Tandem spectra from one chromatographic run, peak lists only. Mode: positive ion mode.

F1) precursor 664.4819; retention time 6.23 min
(251.076,6)
(307.114,12)
(327.085,21)
(383.135,32)
(384.134,8)
(439.203,69)
(440.206,16)
(495.265,100)
(496.269,27)
(497.293,8)
(551.325,75)
(552.324,34)
(607.382,54)
(608.394,10)

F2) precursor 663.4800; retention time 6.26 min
(156.138,5)
(251.046,6)
(327.084,24)
(383.141,27)
(439.198,48)
(440.204,17)
(441.204,9)
(495.264,100)
(496.266,27)
(551.328,82)
(552.337,21)
(553.332,12)
(607.387,35)
(608.407,8)

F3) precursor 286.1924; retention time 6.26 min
(146.062,16)
(147.075,12)
(162.053,12)
(175.065,100)
(176.068,18)
(183.070,18)
(186.057,90)
(187.062,13)
(188.071,30)
(198.088,13)
(199.067,13)
(201.074,16)
(221.131,13)
(234.112,12)

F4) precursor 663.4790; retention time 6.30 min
(251.043,9)
(307.106,7)
(327.079,14)
(383.142,55)
(439.201,79)
(440.213,18)
(441.195,6)
(495.262,79)
(496.264,37)
(497.274,8)
(551.323,100)
(552.331,31)
(607.391,22)
(608.392,15)

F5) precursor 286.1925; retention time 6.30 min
(175.064,58)
(176.067,16)
(177.907,7)
(186.055,100)
(187.066,9)
(188.070,10)
(196.074,9)
(197.094,6)
(202.082,8)
(203.089,7)
(240.138,8)
(245.172,9)
(263.177,6)
(272.203,6)

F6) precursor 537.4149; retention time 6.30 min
(167.150,81)
(250.178,75)
(319.796,69)
(351.396,100)
(355.218,91)
(381.772,47)
(436.317,72)
(504.168,81)

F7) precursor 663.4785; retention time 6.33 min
(307.117,9)
(327.078,8)
(363.176,5)
(383.141,40)
(384.139,7)
(439.200,62)
(440.209,20)
(495.263,100)
(496.264,34)
(551.326,70)
(552.336,24)
(553.336,8)
(607.388,22)
(608.389,16)

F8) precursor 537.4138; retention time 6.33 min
(229.107,37)
(259.755,26)
(327.225,24)
(348.904,24)
(369.203,100)
(496.287,45)

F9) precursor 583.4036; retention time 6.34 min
(127.038,21)
(239.043,18)
(239.162,55)
(262.102,16)
(270.171,20)
(286.180,64)
(298.230,16)
(357.196,16)
(385.221,43)
(394.954,19)
(437.319,100)
(438.321,21)
(467.271,19)
(581.379,31)

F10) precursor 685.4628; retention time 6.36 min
(354.306,100)
(354.810,42)
(392.248,58)
(416.028,44)
(439.211,56)
(495.320,44)
(496.265,44)
(552.324,52)
(555.354,48)
(564.464,69)
(608.417,60)
(609.396,58)
(681.374,77)
(682.178,48)

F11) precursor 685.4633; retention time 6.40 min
(168.016,80)
(177.168,77)
(314.122,100)
(321.965,77)
(369.180,74)
(383.124,83)
(422.384,83)
(439.211,83)
(440.201,69)
(495.258,74)
(496.261,100)
(594.971,91)
(609.412,83)
(626.265,94)

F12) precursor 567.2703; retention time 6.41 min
(123.117,12)
(177.164,10)
(191.178,11)
(195.174,10)
(247.245,26)
(248.243,11)
(265.250,17)
(294.062,100)
(295.068,30)
(311.290,14)
(312.295,13)
(314.190,10)
(368.345,34)
(529.510,11)

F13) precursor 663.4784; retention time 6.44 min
(327.078,12)
(383.138,41)
(384.142,6)
(439.201,54)
(440.209,19)
(441.212,6)
(495.266,100)
(496.266,43)
(497.280,6)
(551.328,81)
(552.335,26)
(553.326,6)
(607.392,34)
(608.402,14)

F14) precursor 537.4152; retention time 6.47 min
(107.092,24)
(145.126,27)
(165.170,24)
(181.161,16)
(245.802,23)
(258.153,24)
(268.154,29)
(274.263,20)
(310.215,19)
(324.235,18)
(369.193,20)
(370.211,23)
(496.293,100)
(496.801,11)

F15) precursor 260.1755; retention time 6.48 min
(93.066,26)
(159.067,27)
(172.081,30)
(175.066,100)
(176.075,21)
(186.061,43)
(188.072,32)

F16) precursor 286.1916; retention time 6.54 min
(128.053,16)
(143.075,15)
(146.060,22)
(175.065,83)
(176.045,29)
(183.079,19)
(186.053,100)
(188.066,28)
(189.078,28)
(201.069,18)
(202.082,25)
(214.089,31)
(251.087,17)
(284.300,46)

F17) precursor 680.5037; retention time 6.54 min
(324.085,19)
(327.080,20)
(331.262,18)
(383.137,43)
(439.203,59)
(440.204,30)
(495.266,58)
(496.266,49)
(551.326,100)
(552.331,30)
(607.391,95)
(608.395,19)
(663.465,17)
(664.467,25)

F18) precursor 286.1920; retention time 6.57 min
(129.036,14)
(146.064,15)
(147.075,19)
(158.152,15)
(162.047,19)
(175.064,85)
(184.081,15)
(186.055,100)
(187.056,29)
(188.069,57)
(200.064,16)
(202.082,23)
(214.103,17)
(284.293,27)

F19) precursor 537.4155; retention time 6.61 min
(107.118,66)
(137.123,53)
(201.167,40)
(211.086,53)
(243.110,89)
(254.155,66)
(315.184,43)
(367.247,60)
(369.192,100)
(371.191,96)
(408.792,40)
(520.702,51)
(535.844,28)

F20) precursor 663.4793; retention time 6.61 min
(251.048,8)
(307.115,7)
(327.082,4)
(383.134,23)
(384.151,5)
(439.205,62)
(440.203,23)
(495.263,100)
(496.271,22)
(551.326,75)
(552.329,26)
(553.326,4)
(607.393,24)
(608.387,8)

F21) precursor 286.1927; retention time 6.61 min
(88.074,8)
(119.063,10)
(175.060,24)
(176.075,11)
(185.067,14)
(186.059,100)
(188.069,20)
(189.086,9)
(192.069,8)
(198.087,16)
(199.102,17)
(201.073,12)
(202.088,8)
(284.302,15)

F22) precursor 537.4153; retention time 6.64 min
(117.055,88)
(343.201,100)
(369.210,88)
(408.806,76)
(535.340,52)

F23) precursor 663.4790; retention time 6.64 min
(251.048,7)
(327.078,18)
(383.142,27)
(384.142,10)
(439.204,64)
(440.206,19)
(441.214,5)
(495.266,86)
(496.268,29)
(497.270,6)
(551.329,100)
(552.330,25)
(607.390,27)
(608.394,15)

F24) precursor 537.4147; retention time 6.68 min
(71.092,43)
(84.089,34)
(144.015,100)
(198.088,33)
(249.121,31)
(260.156,29)
(286.180,27)
(369.204,27)
(418.307,34)
(495.249,46)
(534.539,27)

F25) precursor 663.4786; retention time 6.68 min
(147.114,5)
(327.080,12)
(383.141,42)
(384.144,6)
(439.202,70)
(440.206,12)
(495.262,100)
(496.267,30)
(497.272,5)
(551.327,98)
(552.326,36)
(553.328,6)
(607.391,30)
(608.398,17)

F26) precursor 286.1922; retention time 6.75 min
(128.046,10)
(146.062,26)
(147.071,13)
(162.053,11)
(175.063,55)
(177.075,9)
(182.097,10)
(186.056,100)
(187.062,13)
(188.066,24)
(199.066,10)
(201.086,9)
(202.100,10)
(228.105,11)

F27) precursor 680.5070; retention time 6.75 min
(307.079,11)
(327.080,14)
(383.141,25)
(439.205,40)
(440.209,48)
(495.265,99)
(496.266,21)
(537.402,14)
(551.325,100)
(552.323,30)
(607.384,55)
(608.395,37)
(609.399,20)
(663.461,43)

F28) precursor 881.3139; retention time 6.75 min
(116.056,11)
(172.114,26)
(173.117,3)
(215.109,3)
(217.101,5)
(268.037,4)
(286.035,3)
(471.104,100)
(472.106,24)
(473.103,61)
(474.106,21)
(475.104,6)
(476.100,5)
(582.060,4)

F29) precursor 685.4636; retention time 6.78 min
(176.067,42)
(219.164,60)
(372.138,42)
(424.364,46)
(440.203,52)
(441.218,44)
(442.222,44)
(454.029,63)
(496.284,52)
(497.285,100)
(508.212,73)
(554.339,81)
(567.527,62)
(608.405,52)

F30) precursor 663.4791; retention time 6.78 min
(251.051,3)
(327.078,5)
(383.141,27)
(384.142,10)
(439.199,32)
(440.207,12)
(495.265,100)
(496.268,19)
(497.266,6)
(551.328,55)
(552.330,17)
(553.335,6)
(607.391,27)
(608.390,7)

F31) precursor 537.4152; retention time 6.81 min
(111.085,43)
(124.124,49)
(183.010,37)
(191.134,47)
(260.022,53)
(369.198,100)

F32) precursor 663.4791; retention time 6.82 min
(251.045,12)
(363.167,8)
(383.139,39)
(384.136,9)
(439.200,49)
(440.201,33)
(495.267,100)
(496.266,64)
(497.265,11)
(551.325,88)
(552.325,32)
(553.343,11)
(607.389,45)
(608.396,11)

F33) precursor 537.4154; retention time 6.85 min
(195.138,67)
(225.072,73)
(312.294,77)
(369.198,83)
(534.547,63)
(535.311,100)

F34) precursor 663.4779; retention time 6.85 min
(91.054,7)
(289.012,9)
(293.002,10)
(327.083,10)
(383.140,32)
(384.140,8)
(439.202,83)
(440.209,13)
(495.264,60)
(496.262,33)
(551.323,100)
(552.329,22)
(607.399,32)
(608.391,18)

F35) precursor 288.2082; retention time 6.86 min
(91.054,9)
(146.058,16)
(153.110,10)
(162.055,9)
(174.054,16)
(175.062,48)
(176.072,24)
(180.064,9)
(186.057,72)
(188.072,29)
(197.084,9)
(201.068,11)
(202.101,11)
(286.179,100)

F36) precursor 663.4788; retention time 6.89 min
(293.014,6)
(327.076,15)
(328.080,11)
(383.139,50)
(384.147,6)
(439.203,76)
(440.199,15)
(495.264,100)
(496.272,56)
(551.329,87)
(552.328,18)
(553.328,8)
(607.393,39)
(608.391,15)

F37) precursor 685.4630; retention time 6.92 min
(168.009,8)
(263.085,9)
(311.294,8)
(317.040,12)
(361.167,7)
(377.025,7)
(399.088,8)
(426.285,8)
(498.518,8)
(623.320,7)
(639.320,11)
(643.292,100)
(644.304,27)
(645.305,13)

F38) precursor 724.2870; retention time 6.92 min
(359.039,6)
(415.102,5)
(496.259,8)
(551.327,4)
(607.386,5)
(628.171,4)
(667.208,13)
(669.199,11)
(683.237,74)
(684.237,21)
(685.234,42)
(685.436,100)
(686.232,10)
(686.437,27)

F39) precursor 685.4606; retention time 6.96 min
(123.119,3)
(306.758,4)
(323.297,4)
(401.075,4)
(532.350,3)
(643.299,100)
(644.301,41)
(645.295,6)
(661.339,3)
(662.317,3)
(669.223,5)
(683.246,5)

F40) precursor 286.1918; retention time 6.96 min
(146.058,29)
(147.066,9)
(159.077,16)
(173.079,17)
(175.068,34)
(184.074,9)
(186.057,100)
(187.055,12)
(188.071,15)
(198.094,18)
(201.079,16)
(202.089,24)
(210.090,11)
(222.092,10)

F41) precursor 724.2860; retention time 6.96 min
(359.049,12)
(399.093,11)
(417.119,9)
(433.129,11)
(627.177,10)
(667.208,23)
(668.208,8)
(669.197,19)
(683.232,100)
(684.240,34)
(685.237,45)
(685.441,79)
(686.240,23)
(686.442,41)

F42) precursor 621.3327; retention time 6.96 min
(159.079,21)
(193.044,20)
(223.054,100)
(225.056,12)
(271.208,16)
(279.119,89)
(280.123,14)
(297.125,19)
(335.177,32)
(434.154,12)
(453.128,50)
(509.184,95)
(510.187,23)
(565.232,14)

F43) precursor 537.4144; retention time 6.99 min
(258.157,16)
(262.755,34)
(266.884,24)
(268.174,26)
(274.149,21)
(286.184,85)
(288.203,30)
(318.296,20)
(369.211,100)
(466.532,33)
(493.354,19)
(495.308,28)
(496.324,25)
(535.366,21)

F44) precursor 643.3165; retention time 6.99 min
(155.185,69)
(235.051,82)
(237.059,87)
(271.202,100)
(279.118,97)
(309.297,49)
(311.285,87)
(312.185,74)
(341.753,95)
(375.178,74)
(379.158,51)
(397.369,74)
(514.487,59)
(537.421,62)

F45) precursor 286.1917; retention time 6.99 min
(119.072,10)
(146.060,13)
(147.072,24)
(174.059,25)
(175.066,65)
(186.057,100)
(187.066,8)
(188.076,33)
(198.090,12)
(200.068,23)
(201.074,12)
(202.084,13)
(269.033,11)
(284.291,9)

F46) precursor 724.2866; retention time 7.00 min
(333.037,5)
(359.052,15)
(399.073,5)
(415.111,11)
(627.179,7)
(667.206,14)
(668.207,6)
(669.196,5)
(683.237,100)
(684.242,28)
(685.236,26)
(685.450,41)
(686.247,8)
(686.446,6)

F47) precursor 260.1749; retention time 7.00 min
(133.057,15)
(146.065,17)
(147.068,21)
(159.071,19)
(160.067,23)
(162.057,15)
(175.063,100)
(176.065,17)
(186.058,27)
(188.071,42)
(189.053,25)
(258.159,17)

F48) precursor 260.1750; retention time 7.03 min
(130.066,13)
(131.071,15)
(146.064,20)
(147.066,33)
(148.066,17)
(158.064,23)
(159.069,19)
(174.051,18)
(175.059,100)
(176.075,15)
(186.061,19)
(188.067,28)
(202.110,18)
(258.170,15)

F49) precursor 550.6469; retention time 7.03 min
(85.103,74)
(99.113,68)
(137.131,66)
(147.114,43)
(270.181,66)
(286.185,70)
(288.179,60)
(298.344,100)
(300.215,70)
(381.243,51)
(459.383,64)
(465.262,45)
(511.278,47)
(548.616,51)

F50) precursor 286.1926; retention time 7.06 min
(146.060,12)
(147.065,12)
(159.066,10)
(174.053,7)
(175.064,48)
(176.065,7)
(184.078,5)
(186.055,100)
(187.060,15)
(188.074,19)
(189.071,7)
(200.067,9)
(202.085,10)
(284.328,9)

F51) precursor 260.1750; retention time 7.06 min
(146.063,20)
(147.070,21)
(162.057,24)
(162.900,20)
(172.080,22)
(175.064,100)
(176.062,13)
(184.080,14)
(186.057,27)
(188.071,37)
(213.194,21)
(231.166,18)
(247.112,14)
(258.160,20)

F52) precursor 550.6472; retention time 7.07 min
(198.114,29)
(213.147,28)
(242.147,24)
(268.194,44)
(286.179,31)
(296.339,47)
(298.344,100)
(311.855,23)
(368.359,26)
(461.473,26)
(464.133,23)
(510.309,24)
(534.508,32)
(547.480,24)

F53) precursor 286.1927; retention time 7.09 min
(129.043,6)
(146.060,15)
(147.071,11)
(159.067,8)
(174.056,19)
(175.064,69)
(176.073,7)
(184.080,6)
(185.094,7)
(186.056,100)
(187.063,10)
(188.074,23)
(201.079,7)
(202.084,8)

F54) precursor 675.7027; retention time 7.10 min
(114.088,5)
(149.130,4)
(163.144,5)
(191.178,7)
(193.202,7)
(217.121,5)
(219.211,4)
(268.268,7)
(282.318,4)
(303.307,12)
(321.314,24)
(322.316,5)
(338.343,100)
(339.346,10)

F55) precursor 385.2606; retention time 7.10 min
(102.013,21)
(160.996,77)
(161.995,6)
(162.994,6)
(273.120,100)
(274.117,16)
(275.116,11)

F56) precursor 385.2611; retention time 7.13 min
(102.013,26)
(118.973,6)
(160.997,74)
(161.992,4)
(273.122,100)
(274.124,10)
(275.116,6)

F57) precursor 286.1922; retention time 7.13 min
(146.061,13)
(147.064,8)
(159.076,9)
(175.063,99)
(176.067,18)
(184.079,13)
(186.055,100)
(187.064,13)
(188.074,59)
(189.085,9)
(198.088,10)
(201.084,7)
(202.085,15)
(226.126,7)

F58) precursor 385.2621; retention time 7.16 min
(102.013,25)
(118.976,9)
(160.995,54)
(162.992,7)
(273.119,100)
(274.119,12)
(275.115,11)

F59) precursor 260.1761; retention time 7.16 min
(105.056,15)
(117.054,40)
(129.042,12)
(130.071,41)
(158.071,16)
(159.057,25)
(163.062,15)
(172.079,15)
(174.058,19)
(175.064,100)
(186.057,61)
(188.065,30)
(189.081,12)
(258.153,37)

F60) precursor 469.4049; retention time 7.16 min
(116.055,100)
(117.904,31)
(172.115,97)
(208.004,46)
(228.103,54)
(268.016,29)
(287.031,37)
(311.291,69)
(368.342,60)
(382.311,40)
(466.524,32)

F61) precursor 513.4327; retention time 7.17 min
(123.124,59)
(154.058,76)
(216.106,57)
(260.164,71)
(284.122,55)
(286.027,86)
(300.191,95)
(300.942,48)
(344.262,64)
(443.212,55)
(446.977,71)
(471.092,100)
(510.346,88)
(511.359,69)

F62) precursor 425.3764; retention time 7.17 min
(82.073,87)
(156.082,67)
(173.151,69)
(183.078,47)
(296.130,62)
(368.260,100)
(381.215,47)
(423.312,60)

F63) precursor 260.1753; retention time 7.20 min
(132.086,9)
(146.066,9)
(147.069,13)
(159.068,11)
(162.049,13)
(163.062,9)
(175.062,100)
(176.061,22)
(186.048,11)
(188.067,30)
(189.075,10)
(200.245,7)
(201.067,7)
(258.149,14)

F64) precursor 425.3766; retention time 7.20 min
(164.931,33)
(165.127,33)
(302.004,36)
(304.213,33)
(375.265,32)
(405.420,28)
(408.326,28)
(423.323,100)
(423.456,28)

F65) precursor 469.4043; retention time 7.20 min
(116.063,13)
(172.114,100)
(173.134,21)
(266.942,23)
(278.095,15)
(290.323,29)
(297.256,12)
(328.307,14)
(362.873,24)
(369.341,12)
(398.176,12)
(415.427,13)
(453.428,22)
(467.366,17)

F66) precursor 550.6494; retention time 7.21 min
(84.082,44)
(145.101,33)
(221.186,35)
(258.153,50)
(296.338,35)
(298.333,98)
(299.354,100)
(313.160,52)
(352.159,29)
(407.695,41)
(420.274,39)
(449.365,32)
(547.380,26)

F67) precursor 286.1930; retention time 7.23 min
(119.070,6)
(146.064,23)
(147.066,24)
(160.081,8)
(172.076,7)
(175.063,90)
(176.064,7)
(184.077,7)
(186.056,100)
(187.055,8)
(188.072,39)
(189.081,8)
(201.077,8)
(266.714,6)

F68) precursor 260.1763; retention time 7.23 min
(128.002,8)
(146.060,19)
(147.067,29)
(148.073,10)
(158.064,9)
(159.069,23)
(160.065,8)
(175.062,100)
(176.060,12)
(186.052,14)
(187.085,9)
(188.072,18)
(204.180,8)
(258.151,8)

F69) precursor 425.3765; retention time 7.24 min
(189.165,11)
(217.111,9)
(219.173,7)
(236.125,9)
(271.241,8)
(380.322,8)
(385.298,7)
(391.272,7)
(393.271,8)
(407.301,8)
(408.174,6)
(408.315,8)
(423.325,100)

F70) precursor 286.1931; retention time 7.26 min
(146.057,38)
(147.068,19)
(174.052,29)
(175.064,60)
(176.069,13)
(184.081,7)
(186.054,100)
(187.070,10)
(188.073,18)
(189.080,17)
(198.088,8)
(201.082,12)
(202.088,10)
(227.085,7)

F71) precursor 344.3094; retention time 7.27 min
(175.062,17)
(186.049,12)
(230.151,15)
(233.167,10)
(244.176,11)
(245.183,8)
(301.232,10)
(314.224,7)
(328.148,9)
(328.261,100)
(329.269,39)
(341.290,7)
(342.245,8)

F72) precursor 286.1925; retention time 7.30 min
(118.065,10)
(130.076,14)
(146.062,40)
(147.069,25)
(156.075,10)
(172.076,17)
(174.052,32)
(175.062,95)
(186.055,100)
(187.062,19)
(188.072,28)
(198.090,25)
(202.083,16)
(240.139,10)

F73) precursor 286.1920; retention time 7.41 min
(132.042,10)
(145.101,8)
(172.071,9)
(174.050,7)
(175.064,36)
(186.058,100)
(187.057,15)
(188.067,9)
(190.086,8)
(200.069,10)
(202.089,6)
(212.114,7)
(240.225,11)
(284.337,8)

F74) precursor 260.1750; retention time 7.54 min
(146.064,20)
(147.067,14)
(175.063,100)
(184.081,18)
(186.053,20)
(187.050,18)
(188.075,32)
(190.079,13)
(192.070,21)
(202.109,18)
(258.152,16)

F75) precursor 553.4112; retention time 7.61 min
(263.200,12)
(264.201,3)
(298.351,5)
(313.181,100)
(314.185,11)
(329.153,3)
(330.264,4)
(550.625,28)
(551.369,4)
(551.638,21)

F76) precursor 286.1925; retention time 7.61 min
(117.062,12)
(146.061,12)
(158.064,21)
(163.030,14)
(174.058,14)
(175.064,100)
(186.062,73)
(187.085,14)
(188.070,15)
(189.073,29)
(198.094,15)
(200.075,25)
(202.088,31)
(224.050,14)

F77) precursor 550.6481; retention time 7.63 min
(118.987,8)
(263.187,5)
(264.212,5)
(298.363,8)
(312.171,5)
(312.921,4)
(313.183,100)
(326.211,6)
(379.180,5)
(461.214,5)
(531.448,5)

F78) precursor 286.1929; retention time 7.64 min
(104.052,13)
(130.043,9)
(146.056,9)
(158.063,10)
(175.062,100)
(176.063,22)
(183.070,27)
(186.055,75)
(188.067,44)
(189.079,27)
(198.094,10)
(201.049,13)
(202.090,28)
(214.091,11)

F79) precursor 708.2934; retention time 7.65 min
(223.049,7)
(265.092,7)
(317.040,9)
(333.064,8)
(383.081,7)
(401.108,8)
(433.114,18)
(651.207,19)
(667.236,100)
(667.747,10)
(668.235,24)
(669.230,35)
(670.229,12)
(671.228,9)

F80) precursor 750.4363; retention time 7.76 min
(312.036,7)
(432.704,8)
(487.200,5)
(506.189,6)
(523.209,5)
(581.246,7)
(653.335,8)
(693.344,22)
(694.365,6)
(709.376,100)
(710.387,28)
(711.387,29)
(712.404,14)
(721.430,9)

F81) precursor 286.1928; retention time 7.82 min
(144.044,28)
(146.056,28)
(147.066,23)
(161.042,26)
(168.081,28)
(172.071,27)
(175.061,22)
(176.066,28)
(184.080,22)
(186.055,100)
(187.067,16)
(188.073,42)
(284.338,47)

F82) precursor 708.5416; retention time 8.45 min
(383.143,17)
(439.209,62)
(440.207,13)
(475.703,5)
(495.269,100)
(496.267,31)
(551.332,70)
(552.334,18)
(607.396,74)
(608.396,35)
(609.390,10)
(663.457,43)
(664.459,9)
(665.476,10)

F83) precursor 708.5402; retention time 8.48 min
(383.144,13)
(384.147,8)
(439.206,31)
(440.209,16)
(495.265,93)
(496.270,34)
(551.325,100)
(552.334,28)
(607.391,87)
(608.397,28)
(609.395,8)
(663.451,49)
(664.458,16)
(665.453,7)

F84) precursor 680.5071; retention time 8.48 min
(363.171,6)
(383.141,24)
(439.205,43)
(440.206,13)
(495.263,100)
(496.266,19)
(551.328,69)
(552.331,24)
(553.327,7)
(607.392,62)
(608.397,24)
(609.389,6)
(663.455,23)
(664.461,11)

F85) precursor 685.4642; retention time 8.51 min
(354.318,18)
(383.137,16)
(384.133,21)
(439.208,19)
(440.210,32)
(441.207,19)
(496.270,100)
(497.269,32)
(551.321,15)
(552.332,33)
(553.326,34)
(607.380,37)
(608.381,33)
(609.392,19)

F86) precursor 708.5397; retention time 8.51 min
(383.138,12)
(439.201,46)
(440.213,8)
(495.266,100)
(496.263,28)
(497.276,6)
(551.331,87)
(552.339,15)
(607.387,72)
(608.393,32)
(609.389,6)
(663.451,35)
(664.460,11)
(665.456,8)

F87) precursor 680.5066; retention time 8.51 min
(383.141,23)
(384.152,6)
(439.200,61)
(440.202,14)
(495.264,100)
(496.264,43)
(551.326,70)
(552.331,32)
(553.336,7)
(607.390,56)
(608.388,25)
(609.395,14)
(663.454,19)
(664.452,10)

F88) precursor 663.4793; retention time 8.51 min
(307.112,8)
(327.075,8)
(383.137,36)
(384.134,14)
(439.200,83)
(440.210,29)
(495.265,100)
(496.267,18)
(497.272,8)
(551.322,79)
(552.330,57)
(553.334,9)
(607.382,31)
(608.393,20)

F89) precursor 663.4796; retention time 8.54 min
(327.080,16)
(363.165,12)
(383.140,60)
(384.140,5)
(439.207,91)
(440.206,23)
(495.263,100)
(496.271,45)
(497.275,7)
(551.331,75)
(552.328,46)
(607.399,36)
(608.396,21)
(623.525,7)

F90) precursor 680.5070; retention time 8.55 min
(327.077,8)
(383.144,31)
(384.148,9)
(439.204,61)
(440.220,8)
(495.266,89)
(496.269,42)
(551.330,100)
(552.328,31)
(607.388,83)
(608.394,29)
(609.401,13)
(663.458,27)
(664.456,16)

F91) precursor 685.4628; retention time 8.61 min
(311.282,66)
(328.102,61)
(336.000,76)
(355.807,87)
(380.285,87)
(383.112,74)
(439.191,71)
(496.270,100)
(552.334,61)
(608.394,82)
(664.501,61)
(667.453,61)
(674.089,87)
(681.740,61)

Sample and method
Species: Pseudomonas aeruginosa
Instrument: microTOF LC
Study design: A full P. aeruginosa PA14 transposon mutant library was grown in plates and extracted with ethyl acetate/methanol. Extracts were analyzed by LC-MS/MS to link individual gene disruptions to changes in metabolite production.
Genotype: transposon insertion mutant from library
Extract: ethyl acetate/methanol
Strain: PA14
Title: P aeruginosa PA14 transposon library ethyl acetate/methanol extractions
